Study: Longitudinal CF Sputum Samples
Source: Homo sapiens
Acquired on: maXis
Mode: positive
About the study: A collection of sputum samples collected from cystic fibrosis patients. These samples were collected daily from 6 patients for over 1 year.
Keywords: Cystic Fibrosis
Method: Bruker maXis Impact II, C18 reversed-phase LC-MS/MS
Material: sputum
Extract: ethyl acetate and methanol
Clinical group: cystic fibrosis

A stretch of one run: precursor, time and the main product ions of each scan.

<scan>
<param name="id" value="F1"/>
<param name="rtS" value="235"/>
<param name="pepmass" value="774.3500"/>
<mz>132.1029 158.0462 185.1231 203.0657 203.1429 215.1362 227.1032 229.1151 231.0613 232.0624 273.0725 326.1638 327.1737 342.1155 358.1636 360.1078 370.0872 388.0983 389.0961 390.1008 425.2360 438.2035 455.1822 473.1845 474.1891 501.1802 502.1819 503.1855 541.2729 542.3121 554.3229 572.2177 573.2220 643.2618 644.2605 771.4341</mz>
<intensity>9 15 6 7 7 5 24 6 39 5 19 9 17 6 6 6 13 83 7 6 10 6 8 37 13 100 22 8 5 11 7 56 22 18 11 6</intensity>
</scan>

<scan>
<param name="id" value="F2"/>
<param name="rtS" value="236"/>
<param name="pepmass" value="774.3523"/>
<mz>86.0964 158.0421 159.0903 216.1409 223.0889 227.0994 229.1216 229.1570 231.0612 273.0707 281.1368 295.1811 298.1239 326.1643 388.1017 389.0966 424.2306 435.6861 473.1896 474.1837 488.4284 501.1790 502.1932 528.3135 543.3154 554.2815 564.7930 572.2191 573.2153 577.1302 636.1913 643.2509 645.2652 697.3546 753.8898 754.3468</mz>
<intensity>13 16 14 9 9 13 18 23 28 18 9 11 11 28 100 13 9 9 24 10 10 74 13 10 15 11 9 57 11 10 12 27 12 14 9 9</intensity>
</scan>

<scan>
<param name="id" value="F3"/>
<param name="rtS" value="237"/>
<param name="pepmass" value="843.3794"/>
<mz>129.1029 166.0834 177.0804 245.0663 259.2035 267.1324 329.1582 401.2205 442.2061 469.2112 509.1916 510.1987 522.7587 564.2618 569.2572 608.2500 609.2695 614.2819 647.7880 662.7831 666.8109 682.7084 705.4205 716.3196 723.2671 723.7117 735.2909 757.2457 762.8343 813.8058 830.1077 831.4421 841.3728 841.4250 841.8641 843.3850</mz>
<intensity>8 9 7 7 7 7 6 9 9 9 7 7 6 9 7 14 7 7 9 8 6 8 6 9 8 8 8 8 8 7 11 9 7 7 7 100</intensity>
</scan>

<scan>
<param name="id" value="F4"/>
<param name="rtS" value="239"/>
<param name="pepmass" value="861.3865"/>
<mz>215.1458 266.1553 374.1770 510.2615 638.3065 657.3319 709.7192 826.8037 841.8582 842.2765 843.1263 843.3684 843.8719 844.1344 844.3893 850.8045 852.6214 852.8710 854.0901 854.1408 854.6282 855.3031 856.8654 857.0379 857.1063 857.3704 858.4282 858.4725 859.1757 859.3701 859.4571 861.3866</mz>
<intensity>1 1 1 1 1 1 1 1 1 1 1 2 1 3 1 1 1 1 1 1 1 1 1 1 1 2 1 1 1 1 1 100</intensity>
</scan>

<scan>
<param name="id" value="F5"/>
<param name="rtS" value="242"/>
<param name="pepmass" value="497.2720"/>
<mz>101.0750 110.0727 120.0797 129.1031 132.1047 136.0768 145.0951 147.1096 159.0890 173.0898 175.0900 184.1136 203.1390 227.1204 240.1374 247.0711 254.0915 268.1437 272.1282 278.1217 294.1829 295.1435 318.1143 378.1448 396.1508 397.1500 401.1917 405.7613 406.2592 426.1330 465.2967 495.2186</mz>
<intensity>15 10 30 22 19 44 23 15 14 12 10 10 12 11 10 25 13 14 12 19 24 16 10 10 39 10 13 10 11 10 10 100</intensity>
</scan>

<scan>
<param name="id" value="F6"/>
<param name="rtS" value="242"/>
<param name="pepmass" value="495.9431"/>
<mz>104.0522 120.0808 129.1046 130.0839 145.0992 147.1118 173.0910 174.0542 175.0884 175.1257 182.0863 183.1452 187.1068 201.1229 203.1368 215.1373 216.0992 228.1360 229.1144 230.1189 247.0745 264.0745 264.1046 299.0999 315.1609 328.1794 369.7204 381.1604 383.2241 396.1535 461.3124 470.1990 495.9452</mz>
<intensity>41 83 44 36 81 48 36 40 35 30 27 36 58 74 41 28 48 29 35 34 40 29 30 30 26 31 27 37 29 100 28 30 64</intensity>
</scan>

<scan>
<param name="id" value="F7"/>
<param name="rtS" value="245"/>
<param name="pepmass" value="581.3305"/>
<mz>129.1063 183.1458 185.0529 186.1222 201.1207 215.1411 226.1162 228.1343 229.1523 233.1514 339.1758 355.1735 390.6816 398.2793 453.1264 454.7109 464.6696 465.6759 495.6047 498.2936 500.1994 514.1963 515.2222 517.3346 522.9589 523.2139 523.7057 538.2938 547.7635 548.2754 556.7827 559.3063 571.2296 575.9973 579.7474 581.3328</mz>
<intensity>22 10 9 8 18 12 16 12 13 41 10 9 9 12 9 10 19 9 9 11 20 11 19 12 15 43 12 18 12 16 12 9 12 17 87 100</intensity>
</scan>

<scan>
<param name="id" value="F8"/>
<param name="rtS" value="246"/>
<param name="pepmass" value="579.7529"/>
<mz>129.0998 130.1065 157.0614 159.0880 167.1178 173.1268 186.1272 193.1392 196.0964 201.1203 215.1401 226.1152 227.1067 233.1459 240.1360 287.0745 299.2075 332.2160 373.1648 398.1641 398.2783 436.8025 450.6783 451.6747 491.2328 491.7457 500.2139 515.2241 523.2146 532.2908 544.3204 548.2751 568.3180 570.7373 571.7642 579.7526</mz>
<intensity>16 19 8 14 7 7 9 6 7 7 10 7 11 19 8 7 6 9 7 7 10 7 9 7 9 8 10 7 13 8 12 9 7 6 8 100</intensity>
</scan>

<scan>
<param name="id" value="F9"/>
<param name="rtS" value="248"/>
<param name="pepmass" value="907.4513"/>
<mz>201.1194 230.0786 231.0797 254.1465 272.1585 289.1819 290.1920 331.1681 343.1576 343.2540 344.1648 387.1584 406.1415 418.2262 434.2124 444.2176 490.2279 506.1928 548.2736 565.3098 582.2487 591.2750 602.2588 619.2700 620.2855 716.3261 750.6583 759.3321 773.4077 776.3640 777.3478 784.7152 843.6318 865.4447 890.4195 907.4548</mz>
<intensity>11 23 14 11 20 26 9 9 57 9 13 10 9 26 13 10 39 12 11 12 11 10 14 42 22 10 9 22 9 48 15 12 13 10 31 100</intensity>
</scan>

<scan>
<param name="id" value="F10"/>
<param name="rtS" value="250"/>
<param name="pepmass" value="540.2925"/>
<mz>88.0391 107.0462 120.0819 129.1020 159.0907 166.0832 173.1281 187.1443 200.1447 201.1197 212.1001 215.1238 217.1427 219.1482 229.1596 233.1260 243.1294 249.1247 263.1382 264.1473 297.1539 311.1327 315.1639 325.1496 325.1880 338.7367 342.2228 398.2393 426.0898 453.2402 469.9885 471.2133 496.7645 525.2754 527.2883 531.2839</mz>
<intensity>5 5 7 7 11 6 32 9 4 11 6 8 5 5 15 4 5 6 100 8 14 5 5 15 9 5 6 5 5 6 5 5 5 6 5 5</intensity>
</scan>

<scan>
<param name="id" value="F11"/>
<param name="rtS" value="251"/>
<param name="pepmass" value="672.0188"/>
<mz>86.0967 159.0879 207.0765 212.1312 227.1012 229.1536 243.1674 249.1227 252.1344 263.1380 264.1415 295.6775 297.1602 323.1666 324.1376 373.7246 397.1952 412.2676 434.2698 435.2242 443.1828 457.2663 462.2686 497.2445 504.2490 514.2014 533.3209 585.2958 586.3038 637.8748 649.0980 665.8896 668.2429 669.1240 670.1316 670.3519</mz>
<intensity>11 11 11 11 15 45 16 11 11 100 19 11 11 41 19 11 11 11 14 14 11 12 20 23 13 12 19 12 12 11 16 11 11 29 16 21</intensity>
</scan>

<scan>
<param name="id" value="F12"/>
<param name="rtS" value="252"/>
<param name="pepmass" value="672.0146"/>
<mz>132.0819 136.0729 159.0901 166.0845 203.0963 212.1389 213.1394 226.1170 231.1729 263.1385 263.1754 264.1373 265.1521 278.1531 295.1766 300.1534 323.1688 324.1733 353.2021 379.1920 390.1587 400.2349 413.2364 443.2601 449.2271 463.2870 477.7743 478.7350 533.3275 579.2885 579.4719 586.3024 659.2982 666.0131 667.2830 669.3561</mz>
<intensity>10 8 8 10 8 13 11 7 11 100 7 11 18 7 23 11 38 17 8 7 8 7 8 11 12 10 8 7 9 9 7 8 8 8 10 16</intensity>
</scan>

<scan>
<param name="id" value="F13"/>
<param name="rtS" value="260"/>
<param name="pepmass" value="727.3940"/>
<mz>86.0972 102.0536 187.1428 188.1445 215.1380 229.1528 230.0856 255.9966 259.2064 317.1293 330.1601 377.1413 383.2633 387.1827 436.7716 485.3195 535.2484 562.7589 574.2446 592.2799 593.3931 613.3052 635.3536 635.5737 650.0323 652.3250 676.9186 678.8372 688.3864 698.9777 720.8544 724.8350 727.3904</mz>
<intensity>6 5 100 6 40 6 6 6 6 5 5 10 8 7 6 10 6 8 6 7 5 7 6 8 6 6 8 6 6 6 5 6 47</intensity>
</scan>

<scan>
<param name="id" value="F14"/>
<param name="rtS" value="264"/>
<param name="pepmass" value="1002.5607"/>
<mz>159.0909 300.1710 315.1677 373.1888 388.1761 410.2459 428.2495 429.2385 486.2695 487.2635 499.2882 517.2974 518.2998 582.2985 600.3082 630.3750 651.3239 668.3757 669.3489 670.3471 687.3438 688.3433 754.4203 764.4187 765.4023 772.4282 782.4196 783.4171 800.4274 801.4235 816.4581 817.4727 913.5071 914.5331 943.9969 1002.5614</mz>
<intensity>18 7 12 21 9 10 16 7 26 12 8 17 12 14 13 23 8 7 21 9 19 9 10 10 16 8 60 36 48 15 6 11 32 9 7 100</intensity>
</scan>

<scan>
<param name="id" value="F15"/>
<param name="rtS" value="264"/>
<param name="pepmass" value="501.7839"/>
<mz>86.0953 102.0402 120.9647 129.1064 154.0592 159.0906 159.1363 160.0962 199.1834 201.0887 202.0986 203.1375 233.1608 245.1686 258.1414 272.1731 273.1759 287.1683 297.1527 301.1704 313.0058 314.2035 315.1618 324.1656 329.1623 331.1559 364.8556 373.1900 419.0918 426.2258 428.2491 466.2139 480.7332 483.2450 486.2693 487.2200</mz>
<intensity>21 9 8 9 8 100 12 19 14 17 12 39 10 14 12 10 15 25 11 14 9 13 14 9 8 13 9 25 9 9 10 12 9 13 26 11</intensity>
</scan>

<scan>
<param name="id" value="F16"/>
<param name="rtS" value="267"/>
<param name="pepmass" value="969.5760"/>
<mz>199.0929 229.1019 230.0894 273.0761 293.6771 307.1621 324.2274 363.1730 365.2083 395.2917 509.2444 530.2856 531.2646 547.2889 547.3552 548.2845 549.2982 588.9632 617.3662 627.3436 654.9684 720.4006 739.4466 743.4045 744.4159 824.8061 853.4315 869.3903 870.8790 881.1142 931.8718 949.5082 966.5014 966.8097 967.9757 969.5768</mz>
<intensity>7 8 8 6 7 6 8 6 12 9 9 7 6 100 7 31 6 10 7 6 7 7 10 43 23 6 7 7 7 11 8 7 8 8 7 75</intensity>
</scan>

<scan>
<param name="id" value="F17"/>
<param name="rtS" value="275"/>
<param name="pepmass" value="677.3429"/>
<mz>120.0810 156.0751 174.0888 175.0891 202.0818 219.1510 229.1560 235.1053 247.0722 247.1503 288.2072 314.1163 321.1668 331.1367 332.1169 332.1452 349.1496 350.1554 369.2198 417.2496 448.2221 449.2202 562.2595 564.3092 565.3161 566.3195 576.7990 577.3040 577.8108 642.5380 660.2579 668.3362 668.8429 669.3284 669.8265 677.3398</mz>
<intensity>50 10 26 8 81 18 15 13 9 26 21 8 20 35 11 9 100 25 11 23 26 13 16 51 29 10 24 12 13 10 10 23 29 10 10 69</intensity>
</scan>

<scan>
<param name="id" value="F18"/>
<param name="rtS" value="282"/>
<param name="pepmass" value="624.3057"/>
<mz>129.1075 132.1008 141.0919 179.1084 185.1648 186.0901 201.1209 214.1602 218.0983 247.1099 249.1039 267.1198 279.1283 285.1401 302.0598 306.1474 311.1765 328.0510 337.1062 389.1982 407.7727 418.2136 450.9557 456.1920 481.0916 496.1657 520.2527 520.2936 536.2867 563.2020 568.5905 570.1714 571.3180 580.4296 621.5990 622.0271</mz>
<intensity>12 9 11 8 24 8 7 11 7 100 8 11 8 8 8 8 8 8 9 8 10 8 12 7 8 8 9 8 7 10 8 10 11 10 11 38</intensity>
</scan>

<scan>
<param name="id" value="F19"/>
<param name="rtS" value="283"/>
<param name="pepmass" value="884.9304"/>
<mz>189.1190 229.1510 243.1266 255.1238 287.9225 333.1151 349.1491 363.1547 448.2174 467.2923 517.1867 529.2261 591.7230 646.3229 657.3790 703.3738 703.8539 704.3466 711.2791 724.2404 754.3994 769.9666 772.6402 791.4051 796.8858 797.8731 806.0216 818.4125 832.3853 833.4187 857.8200 876.4287 881.2534 882.9594 883.1828 884.9201</mz>
<intensity>9 9 7 8 8 7 11 18 12 8 7 7 8 7 8 11 8 9 9 9 7 9 12 8 18 15 9 10 10 12 8 8 9 7 8 100</intensity>
</scan>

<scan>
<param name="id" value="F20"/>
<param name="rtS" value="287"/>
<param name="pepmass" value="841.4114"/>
<mz>120.0787 136.0735 193.0919 202.0834 208.1209 219.1038 246.1462 276.1219 277.1204 347.1626 348.1531 349.1506 448.2141 449.2224 539.4144 542.1763 557.5714 626.8452 654.2773 668.3472 703.8441 708.3363 711.4647 718.9625 740.8916 757.4265 762.3922 788.3793 796.8728 797.3976 798.3757 815.8821 832.4207 832.9074 837.4270 841.4105</mz>
<intensity>16 6 6 7 6 6 6 22 6 12 10 17 9 9 6 6 7 6 6 9 13 7 6 7 6 6 6 11 10 8 6 6 8 11 8 100</intensity>
</scan>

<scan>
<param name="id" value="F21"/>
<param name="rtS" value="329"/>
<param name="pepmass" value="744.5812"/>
<mz>87.0747 149.1411 184.0727 186.1685 211.0807 225.0699 230.1277 257.0807 266.1553 272.1028 302.1019 367.8579 382.1548 385.1902 386.7142 477.2034 484.2656 498.9426 502.8252 585.3364 588.2825 603.5292 605.5426 606.5546 607.9696 610.3258 616.9401 616.9985 641.2208 655.3442 683.0907 688.8393 722.7675 723.3414 737.9907 744.5896</mz>
<intensity>8 7 100 8 8 9 10 7 9 7 8 7 8 10 8 7 8 10 7 7 7 7 7 9 8 10 10 7 7 10 6 6 11 12 7 10</intensity>
</scan>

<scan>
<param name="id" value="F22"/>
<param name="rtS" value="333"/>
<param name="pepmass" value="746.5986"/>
<mz>176.0640 184.0734 186.0764 280.0990 313.1307 373.1798 383.1949 475.7652 485.3388 536.3096 555.8365 603.5233 604.5409 605.5515 606.5539 611.3116 625.3144 656.3903 663.3537 686.6646 696.2513 744.5897 745.0911 746.6052</mz>
<intensity>4 100 4 5 5 4 5 6 5 4 5 8 4 7 10 5 5 5 4 5 4 16 4 17</intensity>
</scan>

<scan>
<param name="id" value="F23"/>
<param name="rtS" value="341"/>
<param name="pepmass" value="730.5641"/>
<mz>93.0669 95.0836 135.1185 136.0857 157.1345 162.0177 183.1116 183.1497 184.0721 186.0788 265.1112 295.1588 307.1492 308.3007 313.2096 322.1936 331.9039 337.2788 338.2744 339.2852 351.1353 359.8424 366.1435 368.7333 384.1562 402.1217 407.0392 411.2519 414.2022 513.0327 520.2689 537.0177 543.2834 544.5186 644.1102 715.7181</mz>
<intensity>6 6 8 5 7 6 6 8 100 5 6 8 7 13 6 5 5 9 5 21 6 6 7 6 8 5 5 6 6 5 6 8 6 6 5 7</intensity>
</scan>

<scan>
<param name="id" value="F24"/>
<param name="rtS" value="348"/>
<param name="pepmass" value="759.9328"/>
<mz>136.0787 167.0329 168.0611 184.0726 204.0860 208.0587 219.1367 256.1604 264.2637 274.0894 275.0880 276.1066 292.1177 293.1335 339.2904 339.4084 366.1391 385.1742 394.2978 421.3569 428.2311 479.9784 485.2688 495.9866 520.5106 521.5187 522.5174 541.2960 548.9760 628.0112 659.0803 677.0162 688.0844 698.9396 741.3965 757.6424</mz>
<intensity>10 20 20 100 21 9 9 8 8 37 14 9 10 9 25 8 45 13 9 9 9 10 8 8 24 11 8 9 8 8 9 11 10 10 8 11</intensity>
</scan>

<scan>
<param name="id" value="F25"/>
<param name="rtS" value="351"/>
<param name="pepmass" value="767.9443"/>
<mz>120.0795 121.1069 123.0788 162.0185 184.0465 184.0746 185.0811 185.1823 197.0803 237.1210 274.0889 378.2629 384.2050 396.1825 452.2231 465.1974 495.0837 506.3101 514.8765 516.2822 616.3575 619.4116 627.5292 629.5538 649.8916 651.3859 651.8876 688.4033 691.6964 707.4761 715.4169 724.4246 729.6313 761.8972 762.4208 767.9497</mz>
<intensity>9 6 7 9 6 100 6 6 6 7 7 6 7 7 6 8 7 6 6 17 7 8 18 8 6 7 8 7 7 7 7 7 11 11 7 10</intensity>
</scan>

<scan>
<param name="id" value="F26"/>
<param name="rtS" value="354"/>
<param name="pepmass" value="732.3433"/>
<mz>86.0986 125.0635 182.0851 183.2115 184.0731 245.1144 247.2439 252.1517 273.0503 274.2668 284.1151 334.1237 337.2788 339.2871 340.2960 355.1755 356.1535 365.3006 365.6622 367.1611 391.2736 392.2902 399.8296 466.3166 468.3417 476.3011 491.1143 494.2489 586.6766 587.5369 589.5577 590.5527 592.5595 677.8264 729.5847 730.5576</mz>
<intensity>6 5 5 5 100 6 5 6 5 5 6 5 6 50 11 7 5 5 7 5 7 9 5 5 5 5 5 5 5 8 7 6 6 5 14 7</intensity>
</scan>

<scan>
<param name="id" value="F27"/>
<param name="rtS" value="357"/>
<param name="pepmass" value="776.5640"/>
<mz>119.0865 120.0534 120.0816 121.1025 123.0399 125.0032 141.0360 184.0723 185.0774 197.0822 238.1398 265.2708 308.2957 320.3271 343.1884 352.2794 361.2741 387.2914 437.1843 512.0841 530.3930 531.2387 552.3362 591.5776 592.5547 593.5602 618.5230 624.8889 632.3802 642.8465 685.2478 727.5263 731.5016 773.6360 774.5362 774.6265</mz>
<intensity>6 5 5 8 4 5 5 100 15 5 5 5 5 4 6 5 10 11 6 5 5 5 7 7 6 5 5 6 5 5 5 5 6 5 6 12</intensity>
</scan>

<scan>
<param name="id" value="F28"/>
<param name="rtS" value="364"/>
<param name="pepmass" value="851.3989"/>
<mz>184.0745 244.0914 437.1921 438.1959 439.1959 497.3332 557.1747 807.9917</mz>
<intensity>33 5 100 28 8 4 5 5</intensity>
</scan>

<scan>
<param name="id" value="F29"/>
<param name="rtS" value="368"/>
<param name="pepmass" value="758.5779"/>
<mz>120.0845 138.0576 168.0609 184.0720 186.0794 204.0884 215.0505 256.0859 264.2676 265.2758 274.0926 292.0996 337.2746 339.2905 340.2962 341.1592 354.7816 363.2911 364.9944 365.2990 366.1366 367.1453 371.7184 420.3188 437.1919 438.1996 453.1741 502.5021 520.5067 521.5117 577.5157 614.5589 615.5605 620.6121 657.2258 658.2252</mz>
<intensity>6 14 7 100 14 15 8 8 11 9 53 22 15 23 13 10 7 6 7 8 27 7 6 7 45 10 13 6 23 23 10 9 9 8 8 10</intensity>
</scan>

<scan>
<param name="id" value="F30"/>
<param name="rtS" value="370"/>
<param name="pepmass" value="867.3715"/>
<mz>415.2042 437.1886 438.2008 453.1666 454.1734 455.1653 603.5222 605.5489</mz>
<intensity>6 16 4 100 23 12 5 7</intensity>
</scan>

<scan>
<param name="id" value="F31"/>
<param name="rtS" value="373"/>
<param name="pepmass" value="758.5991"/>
<mz>125.0018 138.0511 168.0632 184.0727 185.0765 204.0853 218.0533 264.2686 265.2740 274.0918 292.1016 337.2732 339.2868 366.1410 367.1676 437.1878 502.4995 520.5057 521.5113</mz>
<intensity>5 10 11 100 8 17 4 15 5 14 5 5 9 10 5 9 9 5 12</intensity>
</scan>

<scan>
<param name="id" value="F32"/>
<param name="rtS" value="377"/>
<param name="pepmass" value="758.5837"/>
<mz>138.0539 168.0648 184.0725 185.0762 204.0881 264.2659 274.0888 337.2737 339.2885 340.3041 366.1395 520.5062 521.5130</mz>
<intensity>7 12 100 8 11 17 19 8 6 4 9 8 8</intensity>
</scan>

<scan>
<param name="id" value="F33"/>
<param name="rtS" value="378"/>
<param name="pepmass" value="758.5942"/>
<mz>138.0550 184.0721 264.2658 274.0894 337.2701 339.2864 364.2875 366.1364 379.2044 520.5025 521.5096</mz>
<intensity>4 100 20 19 7 9 5 8 4 6 5</intensity>
</scan>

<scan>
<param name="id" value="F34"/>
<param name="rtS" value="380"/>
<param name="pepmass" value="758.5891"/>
<mz>138.0557 168.0615 184.0738 204.0878 264.2654 274.0928 337.2680 339.2937 366.1362 520.4993</mz>
<intensity>14 4 100 8 25 22 5 10 11 6</intensity>
</scan>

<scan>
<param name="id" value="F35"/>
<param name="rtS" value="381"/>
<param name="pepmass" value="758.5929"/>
<mz>107.0848 124.9983 138.0612 141.1617 155.0806 168.0642 184.0733 185.0776 186.0752 204.0881 264.2673 272.1387 274.0880 282.2786 292.1079 337.2701 338.2727 339.2854 341.2979 363.2811 366.1386 390.3178 418.3055 420.3286 520.5104 521.5154 575.5031 616.5739 619.6013</mz>
<intensity>6 5 5 6 5 14 100 5 15 11 22 4 15 9 8 12 5 20 6 6 11 4 5 5 13 6 5 4 5</intensity>
</scan>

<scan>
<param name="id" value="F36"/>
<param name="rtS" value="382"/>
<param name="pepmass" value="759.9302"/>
<mz>138.0567 168.0665 184.0730 185.0731 186.0774 204.0871 256.0796 264.2676 274.0944 275.0952 292.1045 337.2725 339.2870 340.2897 366.1375 367.1250 420.3219 421.3234 520.5085 521.5059 575.5002 577.5120 615.5698 617.5898 619.5977 657.2329</mz>
<intensity>11 9 100 10 8 17 8 5 36 9 20 4 23 4 18 4 6 6 22 5 4 10 5 4 5 4</intensity>
</scan>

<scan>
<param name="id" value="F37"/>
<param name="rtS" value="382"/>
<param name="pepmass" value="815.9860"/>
<mz>120.0641 138.0498 184.0734 185.0746 186.0788 204.0823 207.9980 229.1182 266.2861 274.0919 292.1071 339.2923 366.1354 403.1994 455.2021 606.5486 616.3837 627.5220 628.5381 629.5420 630.5527 630.6227 631.5624 632.5870 633.5859 634.5924 672.6440 674.6654 812.5423 812.5981 812.6766 813.5541 813.6901</mz>
<intensity>4 5 100 10 6 11 15 7 4 25 10 5 25 8 5 9 5 14 10 14 4 6 15 4 9 10 6 4 25 6 4 14 9</intensity>
</scan>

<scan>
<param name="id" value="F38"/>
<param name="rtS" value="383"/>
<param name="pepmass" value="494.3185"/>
<mz>95.0854 105.1115 135.1177 151.1135 163.0174 184.0720 188.0836 195.0866 196.0638 213.9838 219.1371 225.0657 237.0728 237.1113 240.0972 259.1668 293.1422 302.0609 314.0916 333.1717 334.1288 337.2069 343.0505 395.1920 407.2230 417.2466 435.1839 476.3120</mz>
<intensity>8 9 7 7 8 100 7 7 6 8 5 8 8 8 7 9 11 7 7 8 5 5 7 8 13 8 7 7</intensity>
</scan>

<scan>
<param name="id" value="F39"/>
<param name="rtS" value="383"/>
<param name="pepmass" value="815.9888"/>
<mz>138.0557 168.0629 184.0722 185.0749 186.0805 204.0861 207.9961 215.0959 274.0879 290.1540 292.1011 339.2942 366.1432 367.1415 399.1970 407.2914 627.5366 628.5352 629.5440 630.5532 630.6133 631.5701 632.5493 633.5803 658.2281 672.6331 703.0336 703.8846 730.3949 768.6456 812.5427 812.5956 812.6397 813.5295 813.5721 813.6791</mz>
<intensity>5 7 100 8 7 14 16 5 14 4 10 6 19 5 6 4 8 7 11 5 5 16 5 15 4 5 5 5 5 7 14 9 11 7 6 13</intensity>
</scan>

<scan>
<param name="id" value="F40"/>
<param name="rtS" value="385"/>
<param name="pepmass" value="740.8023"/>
<mz>184.0729 309.0614 363.2845 405.0972 425.2193 447.1473 601.5105 603.5289</mz>
<intensity>100 5 4 4 5 7 12 12</intensity>
</scan>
